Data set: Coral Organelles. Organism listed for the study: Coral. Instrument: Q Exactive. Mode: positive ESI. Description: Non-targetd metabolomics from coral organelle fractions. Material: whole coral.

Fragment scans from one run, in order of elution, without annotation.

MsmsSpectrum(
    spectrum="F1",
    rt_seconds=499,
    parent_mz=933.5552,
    data=[(107.086,10),(121.105,9),(193.160,9),(247.159,10),(261.056,11),(285.241,13),(286.185,9),(324.803,8),(517.283,11),(551.500,10),(631.320,22),(631.352,17),(632.344,17),(705.356,15),(707.472,12),(770.313,10),(793.393,13),(793.496,100),(794.504,40),(795.453,11),(896.825,9),(930.743,9)]
)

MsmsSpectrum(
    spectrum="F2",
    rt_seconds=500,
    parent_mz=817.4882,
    data=[(243.081,3),(359.255,1),(515.257,26),(516.257,6),(517.264,1),(543.287,20),(544.293,7),(545.295,1),(817.476,100)]
)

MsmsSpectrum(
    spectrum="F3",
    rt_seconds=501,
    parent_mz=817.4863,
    data=[(184.072,1),(243.081,4),(515.259,27),(516.262,7),(543.290,20),(544.295,6),(545.295,2),(817.483,100)]
)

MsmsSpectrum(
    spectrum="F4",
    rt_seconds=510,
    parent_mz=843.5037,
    data=[(104.108,2),(159.114,2),(161.131,2),(184.073,8),(185.042,2),(243.083,6),(385.270,2),(386.277,2),(515.261,34),(516.266,9),(517.261,2),(569.313,18),(570.311,7),(571.319,2),(796.574,2),(814.582,3),(828.597,1),(843.504,100)]
)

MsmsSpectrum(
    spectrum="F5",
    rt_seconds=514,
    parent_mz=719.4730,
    data=[(99.083,7),(151.110,6),(155.064,6),(157.103,7),(158.101,6),(175.149,6),(190.900,9),(193.121,7),(301.833,6),(313.264,6),(381.297,7),(411.173,5),(451.203,6),(466.857,6),(469.277,34),(470.273,11),(471.299,6),(491.265,35),(495.380,6),(520.258,7),(595.360,6),(719.472,100)]
)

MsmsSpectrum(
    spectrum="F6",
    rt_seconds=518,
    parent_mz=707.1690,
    data=[(167.055,3),(184.072,4),(223.061,2),(224.062,4),(225.037,5),(285.008,4),(286.011,3),(287.009,3),(299.058,8),(300.052,4),(300.085,3),(301.055,3),(302.058,3),(355.065,9),(356.065,9),(357.062,8),(358.057,3),(359.024,6),(360.020,5),(361.020,7),(362.028,4),(707.168,100)]
)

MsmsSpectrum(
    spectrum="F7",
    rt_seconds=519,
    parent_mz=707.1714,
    data=[(124.081,7),(149.050,7),(160.122,7),(163.006,6),(167.059,7),(218.875,8),(223.061,9),(224.063,9),(225.058,6),(281.055,8),(285.015,9),(292.065,7),(301.045,10),(301.065,14),(355.072,16),(357.071,16),(359.014,11),(359.070,7),(361.026,11),(441.295,11),(704.485,7),(707.164,100)]
)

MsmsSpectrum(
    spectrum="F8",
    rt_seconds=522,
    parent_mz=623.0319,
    data=[(125.993,5),(287.949,5),(289.942,10),(291.938,6),(331.953,15),(351.959,9),(353.953,6),(373.962,5),(393.970,28),(395.967,7),(413.974,18),(415.969,16),(455.986,20),(457.982,5),(475.993,23),(476.997,5),(477.989,47),(478.990,6),(540.006,100),(541.008,16),(558.016,35),(623.030,95)]
)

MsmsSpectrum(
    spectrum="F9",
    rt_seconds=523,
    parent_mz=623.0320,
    data=[(269.937,5),(289.941,7),(290.923,5),(329.960,4),(331.953,12),(351.954,7),(353.955,4),(393.968,22),(395.965,5),(413.975,14),(415.971,16),(455.990,19),(457.983,6),(475.991,20),(477.988,38),(478.989,5),(540.005,100),(541.008,14),(558.016,31),(559.023,5),(623.033,96)]
)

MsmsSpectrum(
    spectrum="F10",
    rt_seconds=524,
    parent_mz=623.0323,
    data=[(245.937,4),(269.937,7),(289.945,6),(291.941,4),(309.950,4),(331.953,14),(351.958,10),(353.950,7),(373.965,5),(393.969,23),(395.967,5),(413.974,15),(415.971,15),(455.984,15),(457.983,8),(475.991,20),(477.991,42),(540.005,100),(541.010,11),(558.016,36),(559.021,5),(623.031,73)]
)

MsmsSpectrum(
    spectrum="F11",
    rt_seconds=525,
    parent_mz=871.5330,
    data=[(147.115,5),(149.044,4),(184.073,17),(219.095,5),(243.090,5),(245.198,4),(255.160,5),(284.807,7),(434.236,4),(441.296,7),(442.302,5),(501.245,5),(543.238,5),(543.284,14),(544.282,10),(563.367,5),(569.303,21),(570.312,11),(571.303,6),(572.309,5),(691.479,6),(871.535,100)]
)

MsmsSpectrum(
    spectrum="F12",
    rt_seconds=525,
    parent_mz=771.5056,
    data=[(137.130,5),(159.143,9),(184.072,10),(189.157,4),(239.088,4),(250.162,4),(305.984,5),(311.256,4),(315.994,5),(384.221,4),(387.229,5),(417.125,4),(441.304,9),(493.274,6),(494.273,6),(517.287,7),(519.280,11),(521.297,5),(522.298,4),(769.479,7),(769.597,4),(771.499,100)]
)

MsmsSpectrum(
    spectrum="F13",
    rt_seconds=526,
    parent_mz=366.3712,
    data=[(284.293,100),(285.298,18),(366.371,16)]
)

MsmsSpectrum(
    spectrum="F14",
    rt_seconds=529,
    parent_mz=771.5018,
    data=[(100.078,3),(109.104,4),(159.119,4),(184.069,14),(211.204,4),(243.086,4),(285.238,12),(346.273,9),(441.294,5),(444.311,4),(469.228,4),(469.278,53),(470.282,14),(472.373,3),(493.279,4),(495.287,4),(543.231,5),(543.290,12),(544.294,4),(612.500,4),(769.455,4),(771.502,100)]
)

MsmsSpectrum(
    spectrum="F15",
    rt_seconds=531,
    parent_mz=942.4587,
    data=[(193.080,4),(265.101,5),(692.475,4),(774.548,100),(775.551,39),(776.543,14)]
)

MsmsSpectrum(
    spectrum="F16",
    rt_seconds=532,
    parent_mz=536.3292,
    data=[(95.088,5),(121.098,6),(147.119,15),(253.040,100),(254.044,12),(271.050,7),(281.283,4),(282.277,21),(309.103,83),(310.092,10),(327.114,10),(336.799,5),(365.164,80),(366.166,16),(408.780,7),(421.227,4),(426.794,5),(499.272,6)]
)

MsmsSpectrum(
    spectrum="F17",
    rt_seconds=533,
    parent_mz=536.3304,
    data=[(121.108,6),(123.078,6),(147.112,10),(148.923,6),(161.132,8),(195.167,6),(253.041,100),(271.049,15),(281.289,8),(281.313,10),(282.280,59),(283.283,13),(309.106,87),(310.102,27),(310.306,9),(363.170,10),(365.126,9),(365.163,54),(366.100,8),(366.174,14),(381.797,9),(422.230,7)]
)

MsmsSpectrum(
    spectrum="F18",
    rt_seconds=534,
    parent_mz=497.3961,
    data=[(133.102,4),(151.148,3),(171.012,7),(186.872,3),(215.763,3),(226.890,4),(249.123,3),(253.045,4),(274.796,3),(284.831,3),(285.809,4),(298.873,3),(304.776,3),(309.103,7),(318.790,8),(336.796,11),(354.805,7),(363.788,3),(381.798,4),(407.205,3),(426.804,5),(497.392,100)]
)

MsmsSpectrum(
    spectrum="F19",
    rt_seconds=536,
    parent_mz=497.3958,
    data=[(190.885,6),(215.794,5),(221.187,5),(233.090,5),(254.049,5),(280.869,5),(285.816,8),(318.794,10),(336.814,10),(364.791,5),(426.803,7),(497.395,100)]
)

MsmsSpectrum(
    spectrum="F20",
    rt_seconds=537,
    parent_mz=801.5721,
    data=[(170.096,1),(184.073,4),(190.903,2),(206.075,1),(227.201,9),(228.200,6),(239.241,1),(261.115,1),(283.840,1),(297.934,1),(309.132,1),(337.129,1),(351.236,1),(442.260,1),(458.946,1),(469.292,1),(633.431,1),(639.506,1),(797.492,2),(798.533,2),(800.059,1),(801.570,100)]
)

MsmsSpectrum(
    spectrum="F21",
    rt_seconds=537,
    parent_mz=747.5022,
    data=[(100.990,7),(104.105,11),(105.070,12),(119.089,10),(140.064,7),(145.054,7),(187.146,6),(203.053,6),(217.188,6),(217.979,6),(233.159,5),(286.247,6),(300.079,5),(313.244,6),(315.150,6),(341.002,5),(469.285,23),(470.278,6),(497.309,12),(519.291,32),(520.316,8),(747.504,100)]
)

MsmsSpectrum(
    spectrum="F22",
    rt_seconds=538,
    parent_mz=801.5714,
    data=[(107.972,3),(139.109,3),(146.984,4),(167.064,7),(179.171,3),(184.073,14),(185.076,4),(188.038,4),(197.085,4),(207.060,3),(233.039,4),(299.143,5),(315.048,4),(337.200,4),(341.261,5),(431.140,4),(445.263,4),(507.163,4),(516.170,4),(631.380,4),(644.386,4),(801.569,100)]
)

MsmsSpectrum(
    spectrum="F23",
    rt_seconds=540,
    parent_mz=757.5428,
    data=[(143.152,1),(153.159,1),(179.174,1),(184.078,2),(185.070,1),(187.144,1),(201.167,1),(227.198,4),(228.201,2),(229.209,1),(257.221,3),(262.246,1),(274.252,3),(275.238,1),(300.280,2),(364.323,1),(369.252,1),(382.351,1),(500.479,1),(587.388,1),(753.569,1),(757.545,100)]
)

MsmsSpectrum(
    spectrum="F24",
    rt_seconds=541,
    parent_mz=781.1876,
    data=[(184.072,35),(223.062,9),(224.065,6),(225.039,6),(225.062,3),(281.047,4),(285.008,13),(286.012,3),(299.059,13),(300.061,8),(301.060,7),(343.021,4),(355.065,16),(356.074,7),(357.070,12),(358.068,7),(360.030,8),(361.024,5),(371.099,4),(372.092,4),(431.087,5),(781.189,100)]
)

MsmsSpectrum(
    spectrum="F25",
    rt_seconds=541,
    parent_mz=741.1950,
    data=[(149.043,20),(167.054,48),(168.052,8),(221.083,6),(225.040,37),(226.041,7),(239.092,29),(240.095,8),(281.052,14),(282.048,9),(285.009,11),(299.060,100),(300.060,21),(301.059,11),(344.975,16),(345.976,8),(355.069,22),(359.027,53),(360.029,22),(415.035,21),(416.038,7),(429.098,8)]
)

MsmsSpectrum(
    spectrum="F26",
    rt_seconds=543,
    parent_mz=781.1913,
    data=[(167.048,7),(184.073,100),(185.076,11),(205.133,6),(225.039,8),(225.065,6),(285.019,9),(299.061,11),(300.053,8),(301.061,13),(339.230,7),(355.070,10),(356.082,12),(357.072,14),(360.033,7),(361.036,12),(371.101,7),(372.094,7),(375.094,6),(710.527,6),(777.553,8),(781.196,53)]
)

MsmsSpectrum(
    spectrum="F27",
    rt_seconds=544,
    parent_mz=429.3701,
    data=[(135.117,4),(137.098,6),(149.095,8),(159.119,4),(163.111,12),(165.090,100),(166.091,6),(175.108,8),(177.091,22),(177.124,5),(187.108,4),(189.130,4),(191.106,24),(201.126,7),(205.122,25),(215.144,5),(219.140,12),(233.154,6),(247.164,5),(289.210,4),(411.356,5),(429.366,11)]
)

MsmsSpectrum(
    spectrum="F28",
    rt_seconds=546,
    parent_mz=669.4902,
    data=[(99.083,4),(118.070,4),(165.059,4),(167.046,3),(169.097,4),(242.997,4),(267.120,4),(274.985,4),(278.047,4),(284.807,5),(296.950,5),(321.162,4),(381.259,4),(400.979,4),(470.367,4),(505.384,5),(549.375,5),(622.033,15),(623.025,12),(667.504,6),(669.493,100)]
)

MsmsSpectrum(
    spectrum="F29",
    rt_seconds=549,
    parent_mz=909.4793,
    data=[(180.079,7),(190.898,11),(284.805,8),(313.183,7),(341.044,10),(349.199,8),(353.277,6),(368.743,6),(381.245,11),(399.255,29),(527.286,10),(577.425,6),(599.255,8),(625.252,15),(627.269,6),(681.491,9),(683.456,100),(684.470,48),(685.467,13),(725.460,10),(893.625,13),(909.472,22)]
)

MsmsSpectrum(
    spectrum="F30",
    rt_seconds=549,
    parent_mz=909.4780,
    data=[(136.123,5),(189.130,7),(190.896,6),(200.982,8),(204.062,5),(249.011,12),(301.154,5),(325.204,9),(341.054,7),(359.259,5),(381.233,7),(399.248,38),(400.227,5),(400.256,9),(625.266,10),(626.265,7),(683.365,8),(683.463,100),(684.458,34),(685.427,7),(685.469,15),(892.607,7)]
)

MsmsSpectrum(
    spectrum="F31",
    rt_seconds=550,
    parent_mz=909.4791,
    data=[(104.108,6),(230.994,7),(325.212,8),(359.260,10),(374.230,5),(381.230,7),(399.249,34),(400.249,10),(607.288,4),(625.273,5),(681.502,5),(683.461,100),(684.470,53),(685.474,10),(892.626,4),(909.482,7)]
)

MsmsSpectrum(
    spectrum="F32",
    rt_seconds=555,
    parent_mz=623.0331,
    data=[(125.991,5),(204.973,7),(247.935,5),(269.935,6),(289.939,7),(290.931,6),(331.951,13),(351.962,9),(353.956,7),(354.936,6),(393.967,26),(413.975,16),(415.970,13),(455.988,25),(457.982,7),(475.991,28),(477.990,45),(478.979,6),(540.004,100),(541.007,13),(558.017,35),(623.032,100)]
)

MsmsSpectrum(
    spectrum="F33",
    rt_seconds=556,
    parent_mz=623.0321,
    data=[(245.938,5),(269.936,5),(289.941,5),(291.939,6),(329.956,5),(331.954,15),(351.959,12),(352.941,6),(353.956,7),(393.968,25),(413.976,15),(415.970,17),(455.988,21),(457.985,8),(475.991,23),(477.988,53),(478.986,6),(539.938,5),(540.005,100),(541.009,15),(558.019,33),(623.032,77)]
)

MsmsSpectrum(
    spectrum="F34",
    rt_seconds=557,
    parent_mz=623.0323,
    data=[(269.934,6),(287.949,5),(289.943,7),(290.929,5),(291.935,5),(329.956,6),(331.952,14),(351.961,14),(353.954,6),(393.971,24),(395.969,5),(413.975,17),(415.968,16),(455.987,20),(457.983,7),(475.990,24),(477.987,45),(478.994,5),(540.006,100),(541.009,13),(558.017,32),(623.033,85)]
)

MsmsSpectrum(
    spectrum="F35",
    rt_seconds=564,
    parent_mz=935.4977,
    data=[(174.137,6),(190.896,6),(269.150,7),(279.020,6),(283.113,6),(311.184,6),(311.255,7),(338.780,6),(352.235,5),(381.231,6),(399.252,26),(400.252,7),(407.249,8),(415.307,6),(417.190,6),(425.261,18),(652.262,6),(709.485,100),(710.419,10),(710.484,41),(711.493,8),(935.499,6)]
)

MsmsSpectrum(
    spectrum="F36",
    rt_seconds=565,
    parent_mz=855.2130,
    data=[(167.053,14),(190.902,10),(223.061,9),(225.060,9),(285.009,17),(287.006,11),(299.060,23),(300.062,23),(301.066,11),(303.022,9),(355.071,49),(356.068,43),(357.067,36),(358.069,18),(359.024,30),(360.027,23),(361.027,13),(371.101,14),(372.097,17),(373.101,11),(374.080,9),(855.206,100)]
)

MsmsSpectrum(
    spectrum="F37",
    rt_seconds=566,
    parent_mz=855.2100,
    data=[(184.072,13),(223.066,25),(225.064,11),(285.011,19),(287.006,15),(299.063,36),(300.062,14),(301.058,13),(355.068,47),(356.068,46),(357.068,52),(358.067,8),(359.026,31),(360.030,20),(361.026,17),(371.096,16),(372.099,19),(373.101,10),(374.097,11),(429.092,10),(430.081,9),(855.209,100)]
)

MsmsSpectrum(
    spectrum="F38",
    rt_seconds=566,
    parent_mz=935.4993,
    data=[(231.005,5),(267.125,5),(342.048,4),(351.214,9),(381.241,6),(399.253,16),(400.245,4),(407.235,4),(407.264,7),(425.266,19),(426.262,4),(528.293,6),(586.236,4),(626.287,5),(651.272,4),(709.351,7),(709.480,100),(710.481,40),(711.489,19)]
)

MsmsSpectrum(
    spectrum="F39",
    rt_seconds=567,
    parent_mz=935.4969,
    data=[(107.083,5),(230.992,6),(325.209,7),(351.216,5),(381.236,9),(382.244,5),(399.247,14),(407.245,6),(425.268,13),(426.242,4),(651.285,4),(709.478,100),(710.482,40),(711.469,8)]
)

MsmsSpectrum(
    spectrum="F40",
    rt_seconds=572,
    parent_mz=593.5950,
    data=[(101.064,4),(309.322,30),(310.312,100),(311.263,6),(311.308,27),(312.319,5),(327.334,20),(328.337,8)]
)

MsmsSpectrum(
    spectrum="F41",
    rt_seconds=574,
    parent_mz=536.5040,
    data=[(149.044,10),(167.055,38),(250.250,10),(256.261,9),(262.250,100),(263.259,14),(280.260,18),(280.857,10),(281.053,24),(282.278,62),(283.282,17),(299.058,63),(300.056,13),(301.058,12),(318.800,14),(336.806,14),(344.967,14),(354.813,9),(363.784,12),(415.038,17),(426.788,12),(453.776,10)]
)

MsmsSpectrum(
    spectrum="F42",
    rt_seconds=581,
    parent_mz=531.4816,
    data=[(102.075,9),(105.006,5),(140.064,8),(141.072,6),(213.019,7),(219.035,7),(235.030,6),(239.030,6),(278.872,6),(280.879,8),(291.928,7),(293.203,6),(336.806,6),(355.139,5),(359.762,5),(362.227,6),(424.794,6),(487.288,8),(531.484,100)]
)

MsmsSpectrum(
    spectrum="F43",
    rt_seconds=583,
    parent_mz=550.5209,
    data=[(96.060,4),(96.084,4),(106.072,4),(108.081,4),(122.095,5),(247.243,6),(256.223,4),(256.264,26),(257.269,5),(259.243,10),(276.266,100),(277.269,29),(292.251,5),(293.176,5),(294.276,23),(298.353,5),(373.309,5),(514.491,4)]
)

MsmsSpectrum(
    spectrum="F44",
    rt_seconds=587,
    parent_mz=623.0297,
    data=[(287.946,7),(289.940,12),(290.923,6),(291.929,8),(311.950,6),(331.954,14),(351.955,9),(373.961,6),(393.968,24),(413.973,25),(414.967,8),(415.973,18),(455.984,17),(456.983,8),(475.990,19),(477.002,6),(477.989,34),(540.006,100),(541.010,17),(558.014,49),(559.019,6),(623.032,77)]
)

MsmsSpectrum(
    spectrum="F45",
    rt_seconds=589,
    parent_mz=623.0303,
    data=[(204.979,5),(290.932,5),(311.950,6),(329.958,6),(331.948,15),(333.947,6),(351.957,10),(373.959,5),(391.974,6),(393.970,18),(394.976,5),(395.967,5),(413.980,13),(414.977,7),(415.966,11),(455.987,29),(457.978,8),(475.995,26),(477.986,33),(540.006,100),(558.015,35),(623.030,82)]
)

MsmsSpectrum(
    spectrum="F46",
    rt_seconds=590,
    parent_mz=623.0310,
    data=[(168.005,7),(245.936,8),(287.940,7),(289.943,13),(291.936,11),(311.950,7),(331.949,23),(333.952,7),(351.956,12),(353.957,9),(393.970,38),(413.970,16),(415.970,15),(455.984,23),(457.984,8),(475.992,18),(477.985,46),(478.997,7),(540.007,100),(541.005,15),(558.018,36),(623.028,90)]
)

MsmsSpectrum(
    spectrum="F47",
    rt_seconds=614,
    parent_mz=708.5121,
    data=[(439.199,16),(440.214,5),(495.209,5),(495.266,81),(496.272,30),(497.290,4),(551.328,100),(552.335,32),(553.335,5),(607.392,70),(608.392,26),(609.401,4),(663.456,40),(664.458,20),(665.476,4)]
)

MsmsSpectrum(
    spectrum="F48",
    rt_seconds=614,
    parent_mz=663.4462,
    data=[(207.948,5),(232.906,5),(262.031,5),(269.130,7),(307.114,5),(308.092,5),(341.091,5),(359.169,6),(361.208,5),(383.146,15),(439.203,50),(440.203,11),(495.195,6),(495.265,100),(496.272,23),(497.289,6),(551.333,39),(552.336,14),(553.345,5),(607.382,15),(608.398,6),(661.367,5)]
)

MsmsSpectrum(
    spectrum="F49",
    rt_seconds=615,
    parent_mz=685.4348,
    data=[(685.436,100)]
)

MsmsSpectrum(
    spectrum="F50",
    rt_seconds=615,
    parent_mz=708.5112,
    data=[(439.200,23),(440.201,4),(495.264,100),(496.269,26),(497.269,4),(551.327,95),(552.331,31),(553.329,6),(607.388,63),(608.395,24),(609.390,7),(663.455,42),(664.455,15)]
)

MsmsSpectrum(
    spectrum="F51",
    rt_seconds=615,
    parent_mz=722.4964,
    data=[(439.195,5),(495.267,20),(496.266,10),(551.329,21),(552.325,10),(607.390,13),(608.397,9),(663.448,7),(685.434,100),(686.451,4)]
)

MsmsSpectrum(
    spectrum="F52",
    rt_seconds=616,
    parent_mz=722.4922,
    data=[(189.052,4),(226.949,4),(439.208,5),(495.259,30),(496.208,4),(496.275,12),(551.332,25),(552.328,6),(607.391,15),(664.450,5),(685.437,100),(686.431,8)]
)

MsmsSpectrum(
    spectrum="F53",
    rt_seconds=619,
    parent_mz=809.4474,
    data=[(139.081,5),(158.963,5),(162.909,6),(179.072,7),(204.109,5),(252.975,6),(281.154,5),(301.205,7),(325.245,5),(340.006,5),(359.149,5),(447.301,5),(451.008,5),(553.202,27),(554.202,7),(583.188,7),(583.258,23),(584.256,9),(585.261,6),(638.276,5),(685.439,10),(809.448,100)]
)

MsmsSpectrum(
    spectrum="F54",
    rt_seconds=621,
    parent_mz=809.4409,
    data=[(106.965,4),(184.076,7),(185.042,4),(219.005,4),(222.985,5),(231.194,4),(270.984,8),(280.928,4),(287.160,4),(290.983,4),(338.173,4),(350.178,5),(393.002,4),(451.247,4),(454.923,4),(535.423,6),(553.205,17),(583.249,35),(584.257,14),(685.432,5),(770.934,4),(809.449,100)]
)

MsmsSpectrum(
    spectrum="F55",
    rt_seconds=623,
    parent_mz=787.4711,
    data=[(104.110,10),(111.046,6),(124.089,7),(158.967,8),(175.037,7),(184.077,16),(216.923,9),(249.011,7),(286.833,8),(295.121,7),(323.224,13),(335.259,9),(353.264,7),(396.229,7),(550.261,9),(557.216,11),(561.311,7),(561.453,100),(561.523,7),(562.465,17),(784.455,10),(785.450,11)]
)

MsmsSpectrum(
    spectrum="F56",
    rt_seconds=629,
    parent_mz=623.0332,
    data=[(105.988,13),(123.115,16),(151.034,13),(189.963,13),(206.983,13),(223.093,15),(269.932,21),(270.973,13),(349.187,13),(351.958,22),(393.967,29),(395.973,14),(413.971,13),(415.972,17),(455.970,33),(475.998,32),(477.981,53),(540.012,87),(541.002,20),(558.014,45),(559.517,13),(623.033,100)]
)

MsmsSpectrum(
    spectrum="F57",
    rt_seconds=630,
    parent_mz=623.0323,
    data=[(158.962,14),(170.968,10),(206.896,10),(216.924,18),(227.957,9),(245.939,9),(289.955,9),(291.934,14),(332.952,14),(351.946,10),(353.951,12),(393.964,16),(415.963,11),(455.991,20),(457.981,10),(475.992,21),(477.992,42),(478.955,9),(539.932,13),(540.001,100),(558.014,31),(623.036,85)]
)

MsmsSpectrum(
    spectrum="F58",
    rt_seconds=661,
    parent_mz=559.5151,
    data=[(132.994,4),(136.969,5),(137.061,5),(158.964,12),(159.126,5),(186.996,4),(207.111,6),(209.019,4),(213.015,6),(227.955,5),(253.105,5),(299.013,5),(309.974,5),(320.050,4),(322.136,5),(325.055,5),(354.980,7),(399.168,4),(410.238,4),(423.313,5),(445.062,5),(559.517,100)]
)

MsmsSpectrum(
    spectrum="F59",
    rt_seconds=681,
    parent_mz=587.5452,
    data=[(106.962,7),(148.959,11),(184.893,10),(189.118,6),(209.076,5),(216.927,6),(231.103,6),(233.117,5),(254.034,6),(303.120,7),(312.032,5),(315.190,7),(321.115,5),(325.074,7),(352.846,5),(381.166,5),(383.271,5),(457.210,5),(466.955,6),(517.331,5),(587.546,100)]
)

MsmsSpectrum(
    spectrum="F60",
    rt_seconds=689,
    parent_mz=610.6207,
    data=[(132.987,5),(162.052,8),(184.888,5),(184.986,6),(223.099,5),(226.955,6),(272.974,6),(279.120,5),(281.289,24),(282.279,100),(283.279,6),(299.306,35),(309.326,24),(310.310,91),(311.318,11),(312.311,5),(324.149,4),(327.335,30),(475.059,5),(542.403,5),(565.569,16),(566.559,6)]
)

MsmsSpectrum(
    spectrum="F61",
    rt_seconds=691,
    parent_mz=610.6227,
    data=[(132.986,5),(178.116,4),(203.062,5),(270.929,4),(281.291,16),(282.229,4),(282.279,100),(283.279,14),(297.188,7),(299.305,37),(300.313,7),(309.322,21),(310.309,78),(311.312,23),(313.317,8),(327.335,22),(328.340,13),(565.512,4),(565.564,23),(566.581,5),(569.938,5)]
)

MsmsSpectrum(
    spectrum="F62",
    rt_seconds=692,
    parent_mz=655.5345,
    data=[(109.102,5),(123.040,5),(158.964,9),(172.980,5),(174.051,6),(175.007,4),(205.060,5),(212.993,5),(237.111,5),(318.185,5),(330.855,10),(387.030,4),(451.194,5),(519.278,7),(557.310,5),(587.468,9),(587.553,100),(588.481,5),(588.543,24),(589.549,12),(653.586,4)]
)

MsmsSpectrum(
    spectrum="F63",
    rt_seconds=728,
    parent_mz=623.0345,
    data=[(125.976,7),(274.935,7),(285.946,7),(287.951,10),(329.960,8),(331.954,13),(351.963,18),(371.968,8),(373.963,10),(393.968,23),(413.973,17),(415.970,13),(455.989,23),(475.993,20),(477.990,28),(478.989,10),(496.019,7),(539.957,15),(540.007,70),(541.015,10),(558.021,22),(623.037,100)]
)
